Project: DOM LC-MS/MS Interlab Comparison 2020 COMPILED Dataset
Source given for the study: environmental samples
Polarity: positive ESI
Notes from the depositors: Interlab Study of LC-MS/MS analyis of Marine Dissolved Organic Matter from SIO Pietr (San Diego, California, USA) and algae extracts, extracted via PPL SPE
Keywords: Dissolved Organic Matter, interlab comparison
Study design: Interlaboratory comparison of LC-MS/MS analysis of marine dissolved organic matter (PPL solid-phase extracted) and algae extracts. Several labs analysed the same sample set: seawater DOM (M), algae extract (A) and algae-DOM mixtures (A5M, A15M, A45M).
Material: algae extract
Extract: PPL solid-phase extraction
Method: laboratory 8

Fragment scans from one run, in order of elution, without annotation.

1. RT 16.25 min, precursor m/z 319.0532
strong (>30%): 231.995 250.005 255.011
medium (5-30%): 57.071 97.098 113.122 123.102 123.984 237.000 247.768 273.021 295.840
weak (<5%): 147.153 187.885

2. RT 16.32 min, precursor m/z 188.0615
strong (>30%): 57.071 165.046 174.051
medium (5-30%): 55.935 84.045 105.935 123.945 137.014 146.020 146.961 163.940 164.942 181.951 182.952

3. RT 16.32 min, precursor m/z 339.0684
strong (>30%): 84.960 316.052
medium (5-30%): 102.971 120.981 218.278 288.057 298.041 306.068 334.063
weak (<5%): 302.165 339.070

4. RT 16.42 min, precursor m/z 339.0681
strong (>30%): 84.960 316.053
medium (5-30%): 102.970 120.981 288.057 298.042 306.068 334.062

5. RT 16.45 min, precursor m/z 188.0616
strong (>30%): 57.071 165.046 174.051
medium (5-30%): 55.935 105.935 123.946 137.014 146.020 156.041 163.940 164.942 181.951 182.953
weak (<5%): 128.071

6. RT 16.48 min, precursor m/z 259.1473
strong (>30%): 83.086 97.102 147.027 149.133 173.133 181.158 192.103 199.148 203.128 207.876 225.886 235.870 240.137 245.138

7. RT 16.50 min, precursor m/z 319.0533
strong (>30%): 231.995 250.006 255.011
medium (5-30%): 81.051 93.883 124.061 127.167 166.944 199.111 213.984 221.124 221.138 259.133 273.021

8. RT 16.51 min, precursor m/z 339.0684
strong (>30%): 84.960 316.053
medium (5-30%): 102.971 288.058 298.042 306.068 334.064 339.068
weak (<5%): 120.981 256.795 294.026 321.170

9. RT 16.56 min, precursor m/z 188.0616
strong (>30%): 57.071 165.046 174.051
medium (5-30%): 55.935 123.946 137.014 146.020 146.961 156.041 163.940 164.940 181.951 182.953
weak (<5%): 105.935

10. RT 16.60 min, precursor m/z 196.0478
strong (>30%): 57.071 113.964 131.974
medium (5-30%): 72.938 90.948 119.951 126.972 136.076 144.982 145.001 149.962 167.972 172.977 190.988

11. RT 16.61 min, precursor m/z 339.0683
strong (>30%): 84.960 316.052
medium (5-30%): 102.971 120.981 219.755 288.058 298.042 306.068 334.063

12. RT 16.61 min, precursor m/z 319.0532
strong (>30%): 231.995 250.006 255.011
medium (5-30%): 57.071 64.929 90.105 124.986 125.848 268.825 273.021 296.071

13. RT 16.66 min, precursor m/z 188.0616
strong (>30%): 57.071 165.046 174.051
medium (5-30%): 55.935 123.945 124.946 137.014 146.020 156.040 163.941 164.940 170.081 181.951 182.952

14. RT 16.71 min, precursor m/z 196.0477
strong (>30%): 57.071 113.964 131.974
medium (5-30%): 72.938 90.948 119.951 125.964 126.972 131.951 145.001 149.962 154.990 172.977 173.032

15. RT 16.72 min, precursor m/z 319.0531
strong (>30%): 231.995 250.006 255.011
medium (5-30%): 57.071 213.984 218.279 240.008 273.021 296.070 301.142
weak (<5%): 71.885 79.916 123.850 316.018

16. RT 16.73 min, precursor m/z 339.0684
strong (>30%): 84.960 316.052
medium (5-30%): 102.971 120.981 288.057 298.042 306.068 334.063

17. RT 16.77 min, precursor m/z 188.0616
strong (>30%): 57.071 165.046 174.051
medium (5-30%): 123.945 137.014 146.020 156.040 163.940 181.951 182.954
weak (<5%): 55.935 105.935 128.071 164.942

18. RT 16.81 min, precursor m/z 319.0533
strong (>30%): 231.995 250.006 255.011
medium (5-30%): 213.984 217.185 217.199 273.021 296.070
weak (<5%): 51.001 88.040 147.028 157.080 171.894 217.791

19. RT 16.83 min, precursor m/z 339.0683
strong (>30%): 84.960 316.052
medium (5-30%): 102.971 120.982 219.264 219.277 288.057 298.042 306.068 334.063

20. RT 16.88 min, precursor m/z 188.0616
strong (>30%): 57.071 137.014 165.046 174.051
medium (5-30%): 123.945 124.946 128.071 146.020 156.040 163.940 164.942 181.951 182.953
weak (<5%): 128.951

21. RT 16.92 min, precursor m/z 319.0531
strong (>30%): 231.995 250.005 255.011
medium (5-30%): 86.102 117.112 213.984 273.022 285.918 296.071 301.143
weak (<5%): 241.139

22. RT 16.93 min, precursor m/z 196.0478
strong (>30%): 57.071 113.964 131.974 172.978
medium (5-30%): 72.938 90.948 119.951 126.972 131.951 140.951 149.961 167.972 173.032 190.988

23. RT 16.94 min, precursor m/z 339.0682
strong (>30%): 84.960 316.052
medium (5-30%): 102.971 120.981 219.014 270.047 288.057 298.042 306.068 334.063 339.068

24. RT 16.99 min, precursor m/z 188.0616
strong (>30%): 57.071 165.046 174.051
medium (5-30%): 55.935 128.071 137.014 146.020 156.040 163.940 164.942 181.951 182.953
weak (<5%): 84.045 123.945
